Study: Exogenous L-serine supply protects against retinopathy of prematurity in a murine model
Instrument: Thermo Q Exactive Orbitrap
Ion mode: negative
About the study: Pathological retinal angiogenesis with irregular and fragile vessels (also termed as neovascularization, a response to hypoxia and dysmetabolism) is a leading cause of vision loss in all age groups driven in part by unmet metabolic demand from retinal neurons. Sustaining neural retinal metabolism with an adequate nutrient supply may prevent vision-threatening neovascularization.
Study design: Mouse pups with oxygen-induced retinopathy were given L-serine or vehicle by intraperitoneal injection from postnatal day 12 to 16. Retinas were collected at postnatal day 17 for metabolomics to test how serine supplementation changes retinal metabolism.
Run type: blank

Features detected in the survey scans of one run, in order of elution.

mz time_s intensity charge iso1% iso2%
161.0454 1595 6.7e3 - - -
76.9811 1596 1.1e4 - - -
154.9107 1599 1.3e4 - - -
175.0611 1599 1.2e4 - - -
99.0186 1599 6.6e3 - - -
146.0709 1599 6.4e3 - - -
196.0529 1600 5.8e3 - - -
216.9205 1603 1.3e4 - - -
172.9967 1604 2.0e4 - - -
198.9529 1606 6.1e3 - - -
175.0611 1607 1.2e4 - - -
161.0454 1607 6.0e3 - - -
149.0455 1608 1.0e4 - - -
84.7011 1608 6.6e3 - - -
119.0395 1613 8.3e3 - - -
154.9804 1614 1.3e4 - - -
173.9604 1614 1.1e4 - - -
78.3834 1615 6.8e3 - - -
161.0454 1617 6.9e3 - - -
111.0549 1617 6.0e3 - - -
76.9564 1618 1.0e4 - - -
372.8643 1618 5.7e3 - - -
134.0457 1620 8.7e3 - - -
172.9155 1622 3.0e4 - - -
154.9115 1622 1.3e4 - - -
118.9918 1624 9.7e3 - - -
78.3840 1624 6.5e3 - - -
150.0658 1625 1.3e4 - - -
84.7010 1625 6.0e3 - - -
145.0505 1626 2.7e4 - - -
118.0396 1626 1.5e4 - - -
146.0345 1626 7.9e3 - - -
154.9103 1629 1.3e4 - - -
127.0498 1633 6.4e3 - - -
107.0430 1635 1.9e4 - - -
149.0455 1635 1.2e4 - - -
186.0770 1635 1.0e4 - - -
135.0298 1635 7.4e3 - - -
193.0717 1635 7.2e3 - - -
93.0082 1635 5.8e3 - - -
